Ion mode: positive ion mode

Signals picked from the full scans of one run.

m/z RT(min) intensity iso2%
275.877 18.68 1.0e1 -
125.964 18.68 6.1e0 -
235.864 18.70 1.5e1 -
137.964 18.70 1.4e1 -
408.770 18.71 1.4e1 -
139.024 18.71 8.1e0 -
275.881 18.71 7.3e0 -
182.983 18.71 1.5e1 -
101.970 18.71 6.8e0 -
139.968 18.72 3.5e1 -
338.828 18.72 2.1e1 -
143.965 18.74 3.8e1 -
129.044 18.74 8.1e0 -
310.850 18.74 7.1e0 -
263.857 18.76 2.1e1 -
137.969 18.76 1.0e1 -
102.095 18.76 6.1e0 -
135.953 18.77 4.3e1 -
100.938 18.78 2.4e1 -
246.858 18.78 2.1e1 -
116.949 18.78 6.1e0 -
414.723 18.80 1.6e1 -
195.915 18.80 1.2e1 -
128.952 18.81 3.9e1 -
126.963 18.81 7.1e0 -
135.948 18.82 3.2e1 -
140.962 18.82 1.3e1 -
339.830 18.82 6.1e0 -
143.963 18.83 3.4e1 -
163.942 18.83 1.9e1 -
143.959 18.84 3.8e1 -
111.030 18.85 9.1e0 -
116.952 18.86 1.1e1 -
217.857 18.87 1.1e1 -
136.954 18.87 6.1e0 -
145.934 18.88 4.3e1 -
186.949 18.88 2.1e1 -
258.878 18.91 1.8e1 -
414.721 18.92 1.1e1 -
453.758 18.92 6.1e0 -
140.991 18.93 8.1e0 -
221.038 18.93 6.1e0 -
101.048 18.94 6.1e0 -
142.963 18.95 2.2e1 -
114.971 18.96 1.6e1 -
235.870 18.96 1.5e1 -
145.935 18.97 4.6e1 -
128.954 18.98 4.8e1 -
143.962 18.98 3.5e1 -
193.919 18.98 2.2e1 -
310.843 18.98 8.1e0 -
135.946 19.00 3.7e1 -
139.024 19.01 1.0e1 -
117.939 19.02 4.9e1 -
107.955 19.04 2.4e1 -
100.941 19.04 1.7e1 -
159.968 19.04 1.5e1 -
135.949 19.04 4.1e1 -
258.876 19.06 2.3e1 -
163.941 19.09 2.1e1 -
156.974 19.09 8.8e0 -
106.997 19.09 6.1e0 -
193.916 19.11 1.2e1 -
186.954 19.14 3.0e1 -
100.935 19.14 2.0e1 -
235.859 19.14 9.1e0 -
136.951 19.15 7.1e0 -
145.933 19.16 5.3e1 -
111.029 19.16 6.1e0 -
139.961 19.17 1.8e1 -
157.037 19.18 5.6e0 -
106.993 19.19 6.1e0 -
143.961 19.20 3.4e1 -
130.973 19.20 3.1e1 -
142.961 19.20 1.6e1 -
111.036 19.20 1.0e1 -
338.831 19.21 1.4e1 -
241.884 19.23 6.1e0 -
186.961 19.24 2.4e1 -
112.962 19.24 9.7e0 -
281.033 19.24 7.1e0 -
111.967 19.25 6.1e0 -
163.941 19.27 2.2e1 -
146.940 19.29 2.0e1 -
145.936 19.30 5.1e1 -
139.023 19.31 1.0e1 -
124.964 19.31 6.1e0 -
129.042 19.31 6.1e0 -
139.963 19.34 1.6e1 -
100.938 19.35 1.9e1 -
111.969 19.36 7.1e0 -
135.950 19.36 3.5e1 -
414.714 19.36 1.2e1 -
140.995 19.36 8.1e0 -
143.962 19.38 3.3e1 -
163.936 19.41 1.7e1 -
262.848 19.41 1.0e1 -
101.971 19.42 6.1e0 -
